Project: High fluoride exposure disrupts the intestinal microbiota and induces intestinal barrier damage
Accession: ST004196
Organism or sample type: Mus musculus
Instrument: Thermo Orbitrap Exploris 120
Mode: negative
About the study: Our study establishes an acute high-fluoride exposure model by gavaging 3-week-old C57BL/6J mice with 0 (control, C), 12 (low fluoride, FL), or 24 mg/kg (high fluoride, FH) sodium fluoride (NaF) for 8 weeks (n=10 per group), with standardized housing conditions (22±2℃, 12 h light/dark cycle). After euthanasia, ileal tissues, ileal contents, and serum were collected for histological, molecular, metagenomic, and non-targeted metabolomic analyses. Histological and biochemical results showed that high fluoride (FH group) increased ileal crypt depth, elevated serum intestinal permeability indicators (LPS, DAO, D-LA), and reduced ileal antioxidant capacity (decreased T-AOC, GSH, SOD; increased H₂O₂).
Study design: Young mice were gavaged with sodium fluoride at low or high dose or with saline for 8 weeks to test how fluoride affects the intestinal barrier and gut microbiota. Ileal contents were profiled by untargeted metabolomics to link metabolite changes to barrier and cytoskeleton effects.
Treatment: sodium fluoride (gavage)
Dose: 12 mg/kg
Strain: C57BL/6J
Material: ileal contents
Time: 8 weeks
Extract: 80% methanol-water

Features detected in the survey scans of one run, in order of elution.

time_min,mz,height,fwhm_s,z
4.02,390.1577,9.4e5,4,-
4.02,561.2733,8.4e5,8,1
4.02,662.2145,6.6e5,5,-
4.02,361.2010,5.3e5,2,-
4.02,584.3205,4.1e5,2,-
4.02,515.2213,6.6e5,4,-
4.02,551.3215,5.6e5,4,-
4.02,128.5688,5.1e5,3,-
4.02,448.2368,4.6e5,3,-
4.03,503.2312,2.4e6,8,1
4.03,128.5721,1.4e6,6,-
4.03,346.1682,5.7e5,5,-
4.03,297.0761,5.7e5,2,-
4.03,464.3004,4.9e5,5,-
4.03,358.1316,3.7e5,6,-
4.03,548.2970,3.2e6,4,-
4.03,487.2359,1.8e6,4,-
4.03,514.5897,8.9e5,3,-
4.03,501.2154,8.6e5,9,1
4.03,614.2073,6.4e5,6,-
4.03,255.8214,5.1e5,3,-
4.03,675.1246,3.8e5,5,-
4.04,437.2529,1.5e6,3,1
4.04,513.9874,9.1e5,2,-
4.04,294.6006,7.5e5,4,-
4.04,812.3656,5.0e5,2,-
4.04,658.3251,5.0e5,2,-
4.04,113.0241,4.0e5,5,-
4.04,489.2515,1.5e6,4,-
4.05,462.2851,1.6e6,2,-
4.05,549.2986,7.7e5,4,-
4.05,783.1952,5.4e5,5,-
4.05,570.3089,5.0e5,6,-
4.05,425.2169,4.6e5,2,-
4.05,690.3153,3.7e5,3,-
4.05,578.3443,3.7e5,2,-
4.05,894.5013,7.5e5,2,1
4.05,488.2390,5.6e5,6,-
4.05,615.3374,4.6e5,2,-
4.05,144.0451,1.4e6,2,-
4.05,465.2479,1.3e6,3,1
4.05,514.2170,1.1e6,2,-
4.05,243.1232,1.1e6,3,-
4.05,367.0966,9.3e5,2,-
4.05,343.1211,9.1e5,3,-
4.05,521.3579,9.0e5,1,-
4.05,450.2837,7.4e5,2,-
4.05,529.2453,5.2e5,7,-
4.05,351.2168,5.0e5,2,-
4.06,544.3379,3.1e6,2,1
4.06,537.2695,1.8e6,2,1
4.06,301.1649,1.4e6,3,1
4.06,357.1366,1.1e6,4,-
4.06,349.2009,1.1e6,3,-
4.06,271.1545,6.7e5,3,-
4.06,463.2882,3.8e5,1,-
4.06,569.3324,2.7e6,2,1
4.06,259.0639,2.2e6,4,-
4.06,571.3492,7.0e5,2,-
4.06,563.2869,6.4e5,6,-
4.06,245.1390,6.2e5,4,-
4.06,317.1961,4.5e5,1,-
4.07,297.1268,5.1e5,11,-
4.07,470.2286,1.4e6,2,-
4.07,586.3371,1.0e6,2,-
4.07,389.1627,5.2e5,11,-
4.07,319.1655,4.9e5,2,-
4.07,195.0692,4.8e5,5,-
4.07,892.4862,4.5e5,2,-
4.08,564.3634,2.9e6,2,1
4.08,333.1370,1.7e6,4,1
4.08,337.0380,8.3e5,8,-
4.08,511.9588,4.7e5,4,-
4.08,255.1596,3.0e6,3,1
4.08,243.0802,1.6e6,3,1
4.08,922.5330,1.5e6,2,1
4.08,381.1113,5.4e5,5,-
4.08,393.2629,4.6e5,2,-
4.08,489.3221,4.6e5,3,-
4.08,831.5229,4.3e5,1,-
4.09,360.1472,1.5e6,5,1
4.09,501.2886,1.1e6,4,1
4.09,128.0683,1.1e6,3,-
4.09,551.3316,9.0e5,2,-
4.09,612.1933,8.2e5,4,1
4.09,479.2271,6.0e5,3,-
4.09,993.5694,4.9e5,2,-
4.09,480.2949,2.4e6,3,1
4.09,572.3266,1.2e6,4,-
4.09,580.2536,9.5e5,5,-
4.09,540.2980,8.8e5,3,-
4.09,660.1974,5.0e5,4,-
4.09,103.8380,4.7e5,2,-
4.10,199.0971,7.6e5,3,-
4.10,347.1853,4.5e5,4,-
4.10,496.3245,4.4e5,3,-
4.10,351.0531,2.0e6,5,-
4.10,362.1633,1.5e6,5,1
4.10,952.5432,1.2e6,2,1
4.10,554.3135,9.3e5,2,1
4.10,576.3277,7.9e5,2,-
4.10,322.0463,7.4e5,7,-
4.10,571.3137,4.6e5,3,-
4.11,457.2346,2.2e6,3,1
4.11,275.0952,1.1e6,4,-
4.11,345.1338,6.5e5,2,-
4.11,296.1098,5.6e5,8,-
4.11,861.5350,4.4e5,2,-
4.11,439.2691,2.7e6,3,1
4.11,415.1964,1.2e6,2,-
4.12,305.1238,5.7e5,10,-
4.12,932.5174,3.8e5,5,-
4.12,482.2575,1.3e6,3,-
4.13,313.1074,2.0e6,2,1
4.13,376.1028,4.9e5,2,1
4.13,293.1056,4.4e5,5,-
4.13,349.0840,8.7e5,2,-
4.13,551.3211,6.4e5,3,1
4.13,826.3829,6.1e5,2,1
4.13,381.2268,5.8e5,4,1
4.13,419.2424,1.3e6,3,-
4.13,610.3596,7.4e5,2,-
4.13,395.2063,6.6e5,3,-
4.13,977.5770,4.2e5,4,1
4.13,555.2835,3.9e5,2,-
4.14,562.3489,2.7e6,2,1
4.14,395.2429,6.7e5,2,-
4.14,586.1134,6.3e5,5,-
4.14,584.1156,4.3e5,5,-
4.14,770.3942,4.3e5,2,-
4.14,441.2481,2.1e6,2,1
4.14,943.5870,1.6e6,2,1
4.14,569.2990,9.3e5,2,-
4.14,565.3464,4.4e5,3,-
4.14,104.0621,3.9e5,2,-
4.14,654.3469,3.7e5,2,-
4.15,957.6039,1.8e6,2,1
4.15,549.3181,1.5e6,2,1
4.15,475.3046,6.4e5,2,-
4.15,462.2842,5.3e5,3,-
4.15,803.3770,4.0e5,3,-
4.15,918.5926,2.2e6,2,1
4.15,467.2103,2.0e6,3,1
4.15,94.1737,9.5e5,1,-
4.15,417.1555,8.8e5,2,-
4.15,379.2118,8.0e5,3,-
4.15,290.1423,7.9e5,3,-
4.15,922.5693,5.8e5,4,-
4.15,411.2377,5.4e5,8,-
4.15,351.2169,4.7e5,2,-
4.15,848.0575,4.3e5,1,-
4.15,94.2851,4.3e5,1,-
4.15,227.3063,4.0e5,3,-
4.15,466.2523,3.8e5,3,-
4.15,557.3042,3.7e5,2,1
4.16,542.3156,9.8e5,2,1
4.16,569.2037,4.4e5,5,-
4.16,267.1233,4.3e5,3,-
4.16,552.2924,1.1e6,3,-
4.16,863.5510,1.0e6,2,1
4.16,411.2052,9.9e5,4,-
4.16,688.2994,7.2e5,4,-
4.16,589.3012,5.8e5,3,-
4.16,833.5367,5.7e5,2,1
4.17,455.2638,1.8e6,3,1
4.17,831.5613,1.5e6,3,1
4.17,365.2322,9.7e5,3,-
4.17,553.3002,8.1e5,3,-
4.17,891.4906,5.2e5,2,1
4.17,513.3078,3.8e5,2,-
4.17,94.1738,2.0e6,2,-
4.17,201.1127,2.0e6,3,-
4.17,541.2099,1.7e6,4,1
4.17,551.2848,1.7e6,2,-
4.17,94.2852,1.0e6,1,-
4.17,583.3126,8.9e5,2,-
4.17,975.5641,6.1e5,2,1
4.17,625.3940,4.9e5,2,-
4.17,117.3210,4.5e5,2,-
4.17,969.5583,4.5e5,5,-
4.17,492.2648,4.3e5,4,-
4.18,377.0689,2.9e6,5,1
4.18,883.5322,2.2e6,3,1
4.18,897.5386,2.1e6,2,1
4.18,869.5375,7.9e5,3,1
4.18,571.2050,6.3e5,7,-
4.18,511.2909,6.2e5,3,-
4.18,379.2481,6.1e5,2,-
4.18,720.8980,6.0e5,2,-
4.18,940.5674,5.9e5,4,-
4.18,803.5299,3.8e5,2,-
4.18,491.2847,7.3e5,5,-
4.18,460.2699,7.3e5,2,-
4.18,927.5813,4.6e5,5,1
4.18,284.1496,4.4e5,4,-
4.18,93.9498,4.0e5,3,-
4.19,572.3257,1.3e6,4,1
4.19,881.5155,7.3e5,2,1
4.19,544.2606,7.3e5,7,-
4.19,895.5215,5.3e5,2,-
4.19,904.5822,4.1e5,5,-
4.19,925.5622,3.9e5,4,-
4.19,903.5819,3.7e5,5,-
4.19,457.2363,2.2e6,4,1
4.19,843.5249,1.7e6,3,1
4.19,610.3588,1.5e6,2,1
4.19,489.3212,1.5e6,3,1
4.19,911.5150,1.2e6,3,1
4.19,503.2996,1.1e6,5,1
4.19,886.5689,1.0e6,2,1
4.20,993.6131,1.4e6,2,1
4.20,563.3329,1.2e6,3,1
4.20,484.2541,9.0e5,3,1
4.20,236.0956,6.2e5,4,-
4.20,527.2962,4.9e5,2,-
4.20,317.1056,4.1e5,3,-
4.20,388.1789,4.0e5,9,-
4.20,197.1542,8.5e5,2,-
4.20,905.5964,6.0e5,4,1
4.20,605.3084,6.0e5,2,-
4.20,971.5739,5.2e5,3,-
4.20,475.2665,4.8e5,4,-
4.20,539.1943,4.6e5,4,-
4.21,540.2990,3.0e6,2,1
4.21,519.3075,2.6e6,2,1
4.21,916.5763,1.7e6,3,1
4.21,690.3156,1.0e6,4,1
4.21,527.3204,7.7e5,3,-
4.21,297.6171,6.2e5,3,-
4.21,507.7490,6.2e5,9,2
4.21,647.3424,4.3e5,3,-
4.21,643.3263,4.3e5,4,1
4.21,481.3162,3.3e6,3,1
4.21,517.3152,1.8e6,2,1
4.21,613.3218,9.6e5,2,1
4.21,242.1393,5.4e5,2,-
4.21,914.5622,4.6e5,2,-
4.21,592.2188,4.5e5,2,-
4.21,915.5641,4.4e5,1,-
4.21,375.1586,4.1e5,2,-
4.21,389.2536,3.8e5,5,-
4.22,570.3092,3.3e6,7,1
4.22,536.3214,1.3e6,2,1
4.22,489.2474,5.5e5,4,-
4.22,330.1372,4.5e5,2,-
4.22,555.2916,4.4e5,3,-
4.22,585.3278,4.1e5,4,-
4.22,556.2928,3.7e5,7,-
4.22,285.1700,1.4e6,4,1
4.22,393.2633,9.5e5,5,-
4.22,603.2925,9.4e5,2,1
4.22,546.2551,7.1e5,8,-
4.22,452.3011,5.2e5,2,-
4.22,989.5823,5.1e5,2,-
4.22,496.3259,1.5e6,2,1
4.23,991.5974,1.6e6,3,1
4.23,407.2429,1.5e6,3,1
4.23,295.6084,1.5e6,17,-
4.23,286.1651,7.1e5,3,-
4.23,505.3162,6.9e5,4,-
4.23,358.2046,6.1e5,2,-
4.23,526.2475,4.0e5,3,-
4.23,494.2571,3.3e6,5,1
4.23,255.1596,3.3e6,3,1
4.23,508.7573,2.1e6,5,2
4.23,269.1388,1.7e6,2,1
4.23,561.3089,1.7e6,5,1
4.23,932.6075,6.0e5,2,1
4.23,480.2969,4.3e5,3,1
4.24,831.5610,2.3e6,2,1
4.24,586.3373,1.7e6,2,1
4.24,829.5453,1.4e6,2,1
4.24,583.3139,1.3e6,2,1
4.24,907.4852,1.2e6,2,1
4.24,415.1963,7.7e5,2,-
4.24,520.2898,7.0e5,2,-
4.24,523.1990,6.5e5,3,1
4.24,374.1628,6.4e5,4,-
4.24,509.7590,6.9e5,2,-
4.24,955.5775,4.2e5,4,-
4.24,918.5367,4.0e5,3,-
4.25,592.2623,1.2e6,3,1
4.25,334.1499,5.4e5,3,-
4.25,365.1960,5.2e5,3,-
4.25,484.2081,3.3e6,4,-
4.25,409.1890,2.4e6,14,1
4.25,534.3065,1.6e6,3,1
4.25,287.6110,6.2e5,13,-
4.25,376.1788,3.9e5,4,-
4.25,303.1265,3.8e5,3,-
4.25,463.2884,3.8e5,4,-
4.26,549.3063,2.9e6,2,1
4.26,365.2322,1.4e6,3,1
4.26,544.2394,7.9e5,2,-
4.26,379.2478,6.6e5,2,-
4.26,492.2415,1.8e6,4,1
4.26,213.1128,1.6e6,2,-
4.26,546.2812,1.3e6,8,-
4.26,583.2934,6.2e5,3,-
4.26,402.1944,5.9e5,3,-
4.26,537.2692,3.7e5,1,-
4.27,197.8074,2.6e6,7,-
4.27,491.2633,2.1e6,3,1
4.27,452.3003,8.8e5,2,-
4.27,483.2400,8.5e5,3,-
4.27,608.3521,5.5e5,2,-
4.27,560.2974,5.3e5,7,-
4.27,508.2722,5.2e5,2,-
4.27,662.2136,4.8e5,4,-
4.27,155.8652,3.8e5,7,-
4.27,494.3109,3.3e6,2,1
4.27,195.8104,2.3e6,8,-
4.27,614.2081,2.0e6,4,1
4.27,297.6144,1.5e6,7,2
4.27,317.1420,1.5e6,3,1
4.27,128.5721,1.1e6,4,-
4.27,963.5973,9.2e5,2,1
4.27,571.2917,6.1e5,8,-
4.27,578.3440,5.5e5,3,-
4.27,128.5689,3.7e5,5,-
4.28,199.8045,1.4e6,7,-
4.28,514.5888,7.7e5,2,-
4.28,993.6074,6.3e5,3,-
4.28,153.8682,5.3e5,7,-
4.28,647.3414,3.7e5,3,-
4.28,533.3100,2.0e6,3,-
4.28,581.2964,1.4e6,2,1
4.28,559.2935,1.3e6,7,-
4.28,515.2355,1.1e6,3,-
4.28,363.2165,8.7e5,3,-
4.28,500.2773,8.0e5,3,-
4.28,368.1527,6.8e5,4,-
4.28,767.2003,4.3e5,4,-
4.28,515.1937,4.1e5,6,-
4.29,564.2251,1.1e6,2,-
4.29,257.1751,1.1e6,4,-
4.29,582.2712,1.0e6,4,-
4.29,541.2466,9.5e5,6,1
4.29,994.6078,7.1e5,1,-
4.29,616.3403,4.8e5,4,-
4.29,929.6065,4.6e5,4,-
4.29,277.7694,4.1e5,10,-
4.29,936.5486,3.1e6,6,1
4.29,484.2735,8.9e5,4,-
4.29,527.2941,5.2e5,3,1
4.29,930.6122,4.9e5,2,-
4.29,895.5921,4.2e5,1,-
4.29,558.2742,4.0e5,4,-
4.29,607.3106,3.9e5,3,-
4.29,541.2816,3.7e5,5,-
4.29,393.2272,3.7e5,3,-
4.29,815.5656,2.2e6,2,1
4.29,872.5873,1.9e6,2,1
4.29,832.5637,1.4e6,2,1
4.29,500.7600,1.4e6,1,2
4.29,359.1850,1.2e6,2,1
4.29,364.1787,5.8e5,3,-
4.29,400.2692,4.6e5,2,-
4.29,525.2154,4.3e5,3,-
4.30,443.2559,2.2e6,2,1
4.30,512.3299,6.0e5,3,-
4.30,803.5291,4.3e5,2,-
4.30,325.1106,4.1e5,4,-
4.30,208.0770,4.0e5,5,-
4.30,615.3384,1.5e6,3,-
4.30,508.2908,1.1e6,3,-
4.30,787.5352,5.0e5,1,-
4.31,425.2532,1.5e6,2,-
4.31,904.5585,6.2e5,4,1
4.31,181.0714,4.1e5,8,-
4.31,511.3268,1.6e6,3,-
4.32,452.3003,2.6e6,2,-
4.32,557.2992,8.4e5,2,-
4.32,870.5698,7.4e5,3,1
4.32,441.2478,7.2e5,1,-
4.32,959.5646,5.2e5,2,-
4.32,984.6152,5.2e5,1,-
4.32,528.7634,5.1e5,2,-
4.32,573.3089,4.7e5,4,-
4.32,925.5760,1.4e6,2,1
4.32,540.2987,1.0e6,3,1
4.32,884.5497,9.9e5,3,1
4.32,571.3145,9.6e5,3,-
4.32,950.5270,8.2e5,3,1
4.32,525.2798,7.0e5,2,-
4.32,998.6309,5.1e5,1,1
4.32,635.2629,5.1e5,3,1
4.32,948.5124,4.5e5,3,-
4.32,918.5386,4.3e5,4,-
4.33,562.2103,2.3e6,2,1
4.33,551.3338,2.0e6,2,1
4.33,485.2741,1.9e6,3,-
4.33,886.5652,1.2e6,2,1
4.33,498.2631,1.1e6,3,-
4.33,506.2575,5.8e5,2,1
4.33,221.5865,4.1e5,13,-
4.33,459.2325,3.8e5,4,-
4.33,868.5559,2.1e6,2,1
4.33,503.3004,1.6e6,6,1
4.33,419.2426,1.4e6,4,-
